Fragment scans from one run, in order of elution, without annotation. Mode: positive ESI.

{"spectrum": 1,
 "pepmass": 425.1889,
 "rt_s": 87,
 "peaks": [[86.065,12],[120.053,26],[150.068,33],[164.084,37],[194.098,13],[196.114,11],[198.072,17],[198.093,22],[212.110,21],[216.105,44],[230.121,57],[244.082,11],[246.097,13],[264.109,23],[341.143,64],[342.145,13],[343.155,100],[344.158,12],[371.155,20],[373.167,19],[389.166,23],[391.178,31]]}

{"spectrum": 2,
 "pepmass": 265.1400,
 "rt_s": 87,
 "peaks": [[72.047,6],[84.997,19],[86.065,2],[103.025,11],[104.026,3],[105.004,4],[110.043,3],[120.054,100],[121.057,9],[134.071,2],[136.037,4],[166.064,2]]}

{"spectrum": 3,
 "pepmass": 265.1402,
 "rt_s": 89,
 "peaks": [[72.048,4],[84.997,15],[103.025,10],[105.004,4],[110.043,2],[120.054,100],[121.057,9],[136.037,4],[189.052,2]]}

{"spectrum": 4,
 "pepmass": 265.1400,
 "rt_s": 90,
 "peaks": [[72.047,4],[84.997,14],[86.064,2],[93.039,2],[103.025,11],[105.005,5],[110.043,3],[120.054,100],[121.057,6],[136.036,3],[166.064,2],[207.048,2]]}

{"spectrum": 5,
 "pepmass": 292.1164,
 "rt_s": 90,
 "peaks": [[84.013,14],[91.024,7],[103.025,10],[107.020,3],[119.022,8],[120.054,100],[121.057,3],[130.024,3],[131.023,6],[136.050,37],[146.036,8],[149.036,4],[159.068,3],[166.064,9],[186.071,15],[188.050,14],[232.079,8]]}

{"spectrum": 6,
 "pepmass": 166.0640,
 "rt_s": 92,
 "peaks": [[77.006,11],[79.022,9],[81.039,4],[84.012,4],[84.928,18],[91.023,10],[93.040,6],[95.018,6],[102.017,4],[103.025,100],[104.028,4],[105.016,8],[105.040,4],[107.019,8],[108.026,4],[118.041,5],[120.032,4],[120.054,95],[121.058,7],[133.036,9],[149.034,4],[149.056,4]]}

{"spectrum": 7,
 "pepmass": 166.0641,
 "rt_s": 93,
 "peaks": [[77.006,15],[84.012,5],[84.928,11],[91.024,12],[93.040,8],[95.020,7],[103.025,82],[104.027,10],[105.017,12],[105.039,6],[107.020,11],[108.025,5],[118.037,5],[120.028,5],[120.053,100],[121.039,6],[121.056,9],[133.033,3],[149.032,3],[149.059,14],[150.065,5],[164.088,4]]}

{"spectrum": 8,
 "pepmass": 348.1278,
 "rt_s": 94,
 "peaks": [[70.030,5],[86.065,20],[91.023,14],[110.042,13],[119.023,24],[120.054,8],[125.998,42],[127.005,15],[129.077,5],[156.054,5],[158.072,5],[183.071,17],[184.078,9],[185.077,100],[186.079,12],[187.080,7],[201.104,10],[217.061,12],[245.057,80],[246.062,7],[261.057,8],[304.136,20]]}

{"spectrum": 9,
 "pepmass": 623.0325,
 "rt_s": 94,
 "peaks": [[289.930,5],[331.945,9],[351.951,6],[393.964,15],[413.970,11],[415.966,11],[455.982,15],[457.980,5],[475.990,17],[477.985,30],[478.981,4],[540.004,80],[541.007,12],[558.016,26],[623.032,100]]}

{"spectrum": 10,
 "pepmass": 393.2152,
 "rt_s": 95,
 "peaks": [[116.043,9],[150.068,29],[164.085,17],[180.081,7],[182.097,8],[194.098,7],[198.093,13],[210.093,9],[212.110,19],[216.105,32],[229.138,6],[230.122,100],[231.125,10],[242.086,6],[307.153,30],[308.157,6],[309.169,47],[310.171,8],[339.181,9],[355.177,28],[357.192,10],[373.187,6]]}

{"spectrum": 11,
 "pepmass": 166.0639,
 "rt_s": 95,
 "peaks": [[77.006,12],[79.020,7],[84.052,4],[84.927,12],[91.023,11],[92.030,3],[93.040,11],[95.019,8],[102.017,6],[103.025,74],[104.028,9],[105.016,4],[105.041,7],[107.021,3],[118.039,3],[120.053,100],[121.035,6],[121.057,5],[133.032,8],[149.022,3],[149.062,4],[150.066,3]]}

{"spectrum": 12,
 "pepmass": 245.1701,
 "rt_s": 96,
 "peaks": [[69.036,5],[84.013,5],[84.049,2],[84.997,100],[86.002,3],[86.065,85],[87.011,2],[87.068,3],[110.044,3],[120.054,4],[129.050,3],[130.060,2],[132.076,6],[144.077,10],[175.097,2],[187.077,5]]}

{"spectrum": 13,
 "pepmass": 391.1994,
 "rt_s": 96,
 "peaks": [[86.065,7],[116.043,8],[150.067,20],[164.085,15],[180.080,6],[182.096,6],[194.098,6],[198.093,11],[210.094,7],[212.110,19],[216.105,24],[229.137,7],[230.122,100],[231.125,14],[307.153,34],[308.157,7],[309.168,39],[339.180,7],[355.176,28],[356.178,6],[357.192,7],[373.188,6]]}

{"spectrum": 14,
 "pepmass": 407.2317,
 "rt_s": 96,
 "peaks": [[86.065,16],[120.054,10],[128.080,10],[164.084,51],[168.079,9],[194.097,16],[196.113,25],[200.109,8],[210.094,10],[212.109,43],[213.112,8],[230.122,100],[231.125,17],[245.170,10],[258.118,7],[277.178,7],[323.185,78],[324.189,14],[353.197,17],[371.210,31],[372.215,7],[389.221,8]]}

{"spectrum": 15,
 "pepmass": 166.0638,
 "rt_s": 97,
 "peaks": [[77.005,10],[78.000,5],[79.027,5],[84.928,11],[91.022,13],[93.036,7],[95.019,8],[103.025,97],[104.030,6],[105.015,7],[105.042,14],[107.021,10],[119.046,4],[120.054,100],[121.045,4],[121.058,4],[122.989,4],[130.038,4],[134.031,7],[135.039,4],[148.052,4],[149.059,13]]}

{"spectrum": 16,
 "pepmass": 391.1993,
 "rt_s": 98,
 "peaks": [[86.065,6],[116.042,7],[128.080,4],[150.067,16],[164.084,15],[194.097,6],[198.093,8],[210.095,6],[212.110,18],[216.105,19],[229.137,6],[230.122,100],[231.125,13],[242.086,6],[248.133,5],[307.153,35],[308.157,6],[309.169,30],[355.176,29],[356.178,5],[357.190,5],[373.188,7]]}

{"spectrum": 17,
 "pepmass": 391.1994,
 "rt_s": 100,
 "peaks": [[86.066,5],[116.043,7],[150.068,12],[164.085,16],[180.081,4],[194.097,5],[198.093,9],[212.110,17],[213.115,4],[216.105,14],[229.138,6],[230.121,100],[231.124,13],[242.086,4],[248.134,7],[307.153,38],[308.156,6],[309.168,18],[339.181,4],[355.176,33],[356.177,5],[373.188,7]]}

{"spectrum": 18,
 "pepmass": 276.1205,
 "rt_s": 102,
 "peaks": [[86.063,2],[99.024,2],[118.037,10],[120.053,4],[130.039,7],[132.056,10],[142.039,3],[143.048,2],[144.056,14],[145.061,3],[146.036,65],[147.040,5],[158.063,3],[159.068,14],[170.039,9],[175.096,3],[187.063,2],[188.050,100],[189.054,9],[205.078,7]]}

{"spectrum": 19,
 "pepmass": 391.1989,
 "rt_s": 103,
 "peaks": [[86.065,8],[116.043,8],[120.054,4],[128.080,5],[150.067,6],[164.084,14],[194.098,6],[196.113,4],[212.110,16],[213.115,4],[216.105,9],[229.138,5],[230.122,100],[231.125,13],[242.087,4],[248.132,4],[307.153,26],[308.156,6],[309.169,9],[355.176,26],[356.180,4],[373.189,5]]}

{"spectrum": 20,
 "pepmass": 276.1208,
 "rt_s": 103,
 "peaks": [[70.030,2],[84.050,3],[100.047,2],[103.025,2],[110.044,3],[118.038,10],[119.022,3],[130.039,4],[132.055,12],[142.040,3],[144.058,9],[146.036,61],[147.039,7],[158.062,3],[159.069,11],[170.038,11],[175.097,2],[185.088,2],[188.051,100],[189.052,8],[205.077,9],[239.133,2]]}

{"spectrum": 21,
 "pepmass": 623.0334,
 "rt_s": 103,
 "peaks": [[331.943,7],[351.949,5],[393.964,17],[395.960,4],[413.971,10],[415.964,9],[455.982,14],[457.978,4],[475.990,13],[477.986,30],[540.005,76],[541.007,8],[558.015,27],[623.032,100]]}

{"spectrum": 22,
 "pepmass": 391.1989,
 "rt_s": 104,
 "peaks": [[86.065,8],[116.043,9],[120.053,4],[128.082,6],[150.067,7],[159.069,4],[164.084,13],[194.098,7],[198.091,4],[212.110,17],[216.105,8],[229.137,5],[230.122,100],[231.124,13],[242.087,7],[248.133,5],[307.153,30],[308.155,4],[309.168,10],[355.177,24],[356.180,4],[373.189,5]]}

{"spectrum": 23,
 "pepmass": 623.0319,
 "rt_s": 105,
 "peaks": [[125.964,4],[289.931,4],[331.943,8],[351.948,6],[393.964,17],[413.969,9],[415.966,9],[455.983,13],[457.979,6],[475.989,18],[477.985,26],[478.984,4],[540.002,85],[541.008,9],[558.015,24],[623.032,100]]}

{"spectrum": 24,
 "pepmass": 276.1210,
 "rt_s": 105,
 "peaks": [[84.048,4],[105.042,5],[110.043,6],[118.038,10],[120.054,6],[130.040,6],[131.042,4],[132.054,9],[136.049,5],[142.043,5],[144.056,14],[146.036,49],[147.037,6],[156.056,4],[159.069,16],[168.060,4],[170.040,13],[175.098,4],[185.083,4],[188.050,100],[189.053,8],[205.075,6]]}

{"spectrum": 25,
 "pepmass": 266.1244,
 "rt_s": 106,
 "peaks": [[72.047,18],[84.050,4],[84.996,100],[85.998,3],[86.065,5],[95.031,3],[98.030,3],[103.025,9],[105.004,24],[106.009,3],[110.043,8],[120.054,70],[121.039,4],[121.058,9],[123.017,4],[129.052,4],[136.037,23],[144.077,7],[156.053,4],[166.064,7],[207.045,6],[266.123,7]]}

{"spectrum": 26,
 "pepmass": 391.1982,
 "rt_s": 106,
 "peaks": [[86.065,9],[116.043,10],[120.053,6],[150.068,7],[159.068,5],[164.084,19],[194.098,6],[198.094,5],[212.109,23],[213.117,6],[216.106,9],[229.136,6],[230.122,100],[231.125,10],[242.086,9],[248.136,5],[307.152,32],[308.155,7],[309.170,12],[355.177,27],[356.181,5],[373.189,7]]}

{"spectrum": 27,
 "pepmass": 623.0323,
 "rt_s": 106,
 "peaks": [[289.929,5],[331.942,10],[351.953,7],[373.954,5],[393.964,17],[413.970,13],[415.965,10],[455.982,16],[457.978,5],[475.989,20],[477.985,33],[540.004,89],[541.004,8],[558.014,27],[623.032,100]]}

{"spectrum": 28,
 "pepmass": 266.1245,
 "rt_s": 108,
 "peaks": [[72.047,16],[84.048,11],[84.997,100],[86.065,6],[103.025,11],[105.005,20],[110.041,8],[116.958,4],[120.054,63],[121.056,8],[123.017,9],[136.036,32],[137.040,3],[144.079,9],[151.051,4],[156.054,4],[166.065,10],[175.099,4],[207.047,12],[222.086,5],[253.150,3],[266.123,7]]}

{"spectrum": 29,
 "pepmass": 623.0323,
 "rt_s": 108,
 "peaks": [[289.929,6],[291.924,4],[331.942,7],[351.948,5],[393.963,17],[413.970,13],[415.966,13],[455.981,14],[457.979,6],[475.988,15],[477.984,28],[540.004,83],[541.006,10],[558.014,27],[623.031,100]]}

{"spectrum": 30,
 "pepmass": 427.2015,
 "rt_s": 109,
 "peaks": [[120.054,21],[150.068,43],[151.071,7],[166.064,8],[180.082,11],[182.097,13],[198.072,20],[198.092,25],[216.105,56],[217.107,8],[244.082,11],[246.097,10],[264.109,16],[265.140,10],[292.105,6],[297.147,11],[341.143,10],[343.155,100],[344.159,21],[373.167,17],[391.178,30],[392.181,7]]}

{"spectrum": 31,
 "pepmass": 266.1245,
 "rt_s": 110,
 "peaks": [[72.048,23],[77.006,3],[84.997,100],[86.000,5],[86.064,5],[98.029,3],[98.945,3],[103.025,7],[105.005,35],[110.042,7],[120.054,57],[121.056,12],[123.017,8],[129.075,3],[132.053,3],[136.037,25],[144.079,10],[166.064,12],[207.046,13],[222.082,3],[248.097,4],[266.121,13]]}

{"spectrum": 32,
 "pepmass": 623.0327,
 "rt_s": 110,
 "peaks": [[289.931,5],[291.927,4],[331.944,7],[351.949,4],[353.947,4],[393.964,18],[413.970,14],[415.965,10],[455.982,15],[457.980,5],[475.988,17],[477.985,32],[478.989,4],[540.004,83],[541.006,8],[558.015,28],[559.019,4],[623.032,100]]}

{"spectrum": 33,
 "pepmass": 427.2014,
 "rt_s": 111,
 "peaks": [[120.053,20],[150.067,48],[166.064,8],[171.059,7],[180.081,14],[182.096,13],[198.072,20],[198.092,25],[216.105,58],[217.108,9],[244.081,12],[246.096,7],[264.109,16],[265.140,11],[292.105,7],[297.147,10],[341.142,10],[343.155,100],[344.158,23],[345.167,8],[373.167,21],[391.178,29]]}

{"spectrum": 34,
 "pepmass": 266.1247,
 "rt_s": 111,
 "peaks": [[70.030,3],[72.048,19],[84.049,7],[84.997,100],[85.999,3],[86.065,7],[103.025,4],[105.005,19],[106.007,3],[110.043,7],[111.061,3],[116.044,3],[120.054,55],[121.057,8],[123.016,5],[133.039,3],[136.037,20],[144.077,9],[166.063,4],[194.061,3],[207.047,11],[266.123,6]]}

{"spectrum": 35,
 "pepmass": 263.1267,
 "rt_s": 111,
 "peaks": [[70.031,7],[72.047,20],[84.011,9],[84.997,50],[86.065,4],[98.946,4],[103.025,14],[104.026,4],[105.004,19],[110.043,7],[113.078,3],[116.043,12],[120.054,100],[121.057,9],[130.038,4],[132.078,3],[136.049,4],[141.079,5],[144.077,6],[157.052,3],[166.065,6],[207.046,6]]}

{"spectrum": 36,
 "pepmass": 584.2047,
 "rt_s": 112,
 "peaks": [[136.050,8],[147.034,25],[149.050,15],[177.013,9],[199.052,8],[208.988,6],[231.026,35],[254.046,10],[288.050,6],[296.062,5],[325.089,100],[326.091,15],[327.087,11],[379.098,8],[436.124,10],[437.142,14],[438.144,6],[454.136,20],[455.146,5],[509.168,6],[566.198,12],[567.199,5]]}

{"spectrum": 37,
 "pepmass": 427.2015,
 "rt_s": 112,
 "peaks": [[120.054,22],[150.067,59],[154.062,7],[166.064,12],[171.059,7],[180.082,14],[182.097,13],[198.073,20],[198.092,27],[216.105,67],[217.108,8],[244.081,14],[246.097,8],[264.109,18],[265.140,11],[292.104,8],[297.147,10],[341.143,8],[343.155,100],[344.158,23],[373.167,21],[391.178,30]]}

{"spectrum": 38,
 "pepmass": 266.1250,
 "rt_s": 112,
 "peaks": [[72.047,20],[77.007,3],[84.997,100],[85.999,4],[86.065,5],[103.025,7],[105.004,27],[107.020,3],[110.044,7],[117.047,3],[120.054,62],[121.057,5],[122.044,6],[123.017,9],[129.055,3],[130.973,4],[136.037,23],[144.077,7],[151.051,4],[166.062,7],[207.044,12],[266.123,8]]}

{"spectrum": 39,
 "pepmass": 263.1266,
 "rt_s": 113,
 "peaks": [[60.978,3],[70.031,3],[72.047,26],[84.012,4],[84.050,3],[84.997,31],[86.065,7],[103.025,7],[104.024,9],[105.003,9],[110.043,7],[116.043,13],[120.054,100],[121.056,4],[144.077,4],[146.037,3],[166.068,3],[169.111,3],[170.036,3],[188.050,3],[207.047,4],[215.119,3]]}

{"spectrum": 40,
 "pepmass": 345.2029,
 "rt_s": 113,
 "peaks": [[70.031,13],[72.048,24],[86.065,100],[110.041,25],[116.043,29],[120.054,14],[127.060,45],[129.077,15],[130.060,12],[132.053,14],[136.050,13],[141.078,73],[142.063,14],[143.092,15],[152.047,23],[155.096,17],[169.075,35],[183.092,13],[186.104,63],[187.087,57],[200.120,36],[201.106,16]]}

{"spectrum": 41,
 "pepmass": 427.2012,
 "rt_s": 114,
 "peaks": [[120.053,20],[150.068,55],[154.062,9],[166.064,10],[171.058,6],[180.081,17],[182.097,14],[198.092,29],[216.105,68],[217.107,8],[244.081,14],[246.096,10],[264.108,14],[265.139,10],[292.104,8],[297.147,9],[341.142,8],[343.155,100],[344.158,22],[345.164,6],[373.167,20],[391.178,23]]}

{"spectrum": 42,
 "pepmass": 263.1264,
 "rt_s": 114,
 "peaks": [[70.031,7],[72.047,28],[84.049,5],[84.997,52],[86.066,10],[91.024,6],[103.025,14],[104.023,12],[105.003,10],[113.081,4],[116.042,14],[120.054,100],[121.056,6],[131.021,4],[132.075,4],[141.078,5],[144.053,4],[144.078,5],[151.054,6],[166.063,6],[169.112,4],[207.045,8]]}

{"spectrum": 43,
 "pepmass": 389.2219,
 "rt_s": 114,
 "peaks": [[70.032,17],[86.065,38],[110.043,20],[116.042,20],[120.054,14],[130.038,12],[132.076,13],[143.093,27],[150.067,20],[159.068,35],[164.084,43],[170.037,14],[173.107,15],[192.046,14],[197.110,18],[210.095,20],[212.110,35],[230.122,100],[243.118,15],[307.154,21],[323.185,27],[355.176,22]]}

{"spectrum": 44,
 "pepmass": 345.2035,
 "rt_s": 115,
 "peaks": [[70.031,21],[72.047,18],[86.064,98],[110.044,91],[116.043,52],[120.054,27],[127.061,38],[130.038,18],[132.076,26],[136.050,18],[138.067,19],[141.078,86],[142.063,34],[144.056,21],[152.047,30],[155.095,27],[169.075,21],[183.093,25],[186.103,100],[187.087,61],[200.120,32],[201.104,31]]}

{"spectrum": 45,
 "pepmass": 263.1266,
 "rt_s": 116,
 "peaks": [[70.032,8],[72.047,22],[84.997,46],[86.065,5],[91.025,4],[103.025,13],[104.024,11],[105.005,16],[116.043,17],[120.054,100],[121.057,11],[130.038,3],[141.077,6],[144.076,4],[158.040,4],[166.065,8],[169.110,4],[170.037,4],[172.093,3],[198.092,4],[207.045,3],[215.121,3]]}

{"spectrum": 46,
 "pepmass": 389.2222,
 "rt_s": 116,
 "peaks": [[86.065,51],[96.014,15],[110.042,39],[116.042,25],[120.052,22],[129.078,14],[130.039,15],[143.095,24],[159.069,47],[164.048,15],[164.083,32],[173.105,22],[187.088,23],[192.047,24],[194.098,21],[210.098,19],[212.110,30],[213.112,21],[230.122,100],[231.124,14],[258.121,16],[323.184,26]]}

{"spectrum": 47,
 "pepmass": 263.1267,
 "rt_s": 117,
 "peaks": [[70.033,6],[72.047,22],[84.014,3],[84.997,41],[86.064,7],[91.024,5],[98.947,3],[103.025,12],[104.025,8],[105.005,10],[110.045,5],[113.080,4],[116.044,13],[120.054,100],[121.056,5],[130.039,4],[141.077,4],[144.079,6],[166.063,8],[170.040,5],[207.046,4],[215.119,3]]}

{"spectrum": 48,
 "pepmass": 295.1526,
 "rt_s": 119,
 "peaks": [[86.065,3],[91.024,15],[119.022,19],[120.054,11],[134.072,4],[136.050,100],[137.053,8]]}

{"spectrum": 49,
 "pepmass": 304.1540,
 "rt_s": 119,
 "peaks": [[70.034,6],[72.047,11],[84.048,6],[86.066,21],[110.043,9],[117.031,6],[120.053,5],[129.074,6],[130.039,14],[132.055,44],[143.094,17],[144.056,54],[146.036,19],[157.109,12],[159.069,100],[160.053,7],[160.071,5],[170.038,29],[175.095,5],[188.050,56],[189.054,8],[287.123,10]]}

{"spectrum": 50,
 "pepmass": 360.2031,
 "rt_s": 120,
 "peaks": [[72.047,28],[84.012,26],[84.050,22],[86.065,100],[102.027,26],[110.042,58],[120.053,21],[129.040,17],[129.076,26],[132.076,28],[136.051,41],[138.067,38],[171.092,19],[183.092,80],[188.050,17],[197.109,43],[199.089,17],[201.105,45],[212.111,16],[213.082,26],[215.122,36],[243.119,15]]}

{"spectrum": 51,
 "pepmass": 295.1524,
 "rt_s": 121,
 "peaks": [[86.066,2],[91.023,14],[118.038,2],[119.022,18],[120.054,7],[121.039,2],[134.071,3],[136.050,100],[137.053,5]]}

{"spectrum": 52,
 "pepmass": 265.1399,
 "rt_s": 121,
 "peaks": [[70.032,5],[72.047,23],[77.006,3],[84.997,65],[86.000,3],[91.022,3],[98.946,3],[103.025,9],[104.025,4],[105.005,20],[116.044,9],[120.054,100],[121.056,9],[123.017,2],[130.040,3],[136.037,5],[144.078,11],[149.035,3],[151.051,3],[166.064,10],[167.066,2],[207.047,8]]}

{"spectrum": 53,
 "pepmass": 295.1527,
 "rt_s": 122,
 "peaks": [[86.064,2],[91.023,17],[119.022,20],[120.025,2],[120.054,7],[121.037,2],[134.071,3],[136.050,100],[137.054,8]]}

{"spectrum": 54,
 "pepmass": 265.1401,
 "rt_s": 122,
 "peaks": [[70.031,3],[72.047,36],[79.021,2],[84.997,72],[86.001,3],[86.066,2],[103.024,12],[105.005,17],[110.044,3],[116.043,12],[120.054,100],[121.056,9],[123.016,4],[136.037,6],[144.023,2],[144.077,6],[151.051,3],[166.064,11],[207.046,11],[248.096,3]]}

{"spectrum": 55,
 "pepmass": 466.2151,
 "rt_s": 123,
 "peaks": [[110.043,30],[136.049,44],[144.056,35],[150.067,50],[156.055,25],[159.068,26],[180.080,25],[182.098,24],[188.051,75],[205.079,34],[216.104,100],[240.086,30],[247.089,49],[258.098,58],[303.124,26],[368.118,30],[382.167,92],[383.172,29],[384.144,34],[412.175,29],[428.170,33],[430.195,33]]}

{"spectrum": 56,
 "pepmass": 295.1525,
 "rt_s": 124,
 "peaks": [[86.066,2],[91.023,17],[119.022,20],[120.054,5],[134.071,2],[136.050,100],[137.053,8]]}

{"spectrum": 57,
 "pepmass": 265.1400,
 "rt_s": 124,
 "peaks": [[70.031,4],[72.048,27],[73.051,2],[77.006,2],[84.997,62],[86.000,4],[86.064,3],[98.030,2],[103.026,9],[105.005,19],[110.042,2],[116.043,10],[120.054,100],[121.057,9],[123.017,4],[136.038,2],[144.078,6],[166.064,9],[207.046,6]]}

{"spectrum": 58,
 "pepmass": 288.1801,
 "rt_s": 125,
 "peaks": [[70.031,22],[72.048,50],[84.049,30],[86.065,73],[87.068,10],[110.042,28],[116.043,28],[120.054,12],[127.007,11],[128.081,16],[129.076,100],[132.075,12],[136.050,10],[143.094,76],[144.054,22],[156.056,10],[158.070,12],[159.069,11],[170.037,9],[175.097,15],[185.075,15],[186.084,10]]}

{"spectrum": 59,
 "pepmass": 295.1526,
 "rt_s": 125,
 "peaks": [[86.065,2],[91.023,18],[119.022,22],[120.054,3],[136.050,100],[137.054,8]]}

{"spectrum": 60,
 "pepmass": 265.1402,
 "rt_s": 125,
 "peaks": [[70.031,4],[72.047,31],[84.997,71],[86.001,4],[103.025,10],[105.005,16],[110.043,3],[116.043,12],[120.054,100],[121.057,6],[123.017,2],[131.023,2],[136.035,3],[144.078,7],[166.063,12],[207.046,7]]}

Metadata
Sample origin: Amanita silvicola
Mass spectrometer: impact HD
Sample: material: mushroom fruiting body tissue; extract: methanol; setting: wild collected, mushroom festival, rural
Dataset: Mount Pisgah Mushrooms 2019 Samples
Keywords: Mushrooms, Mount Pisgah
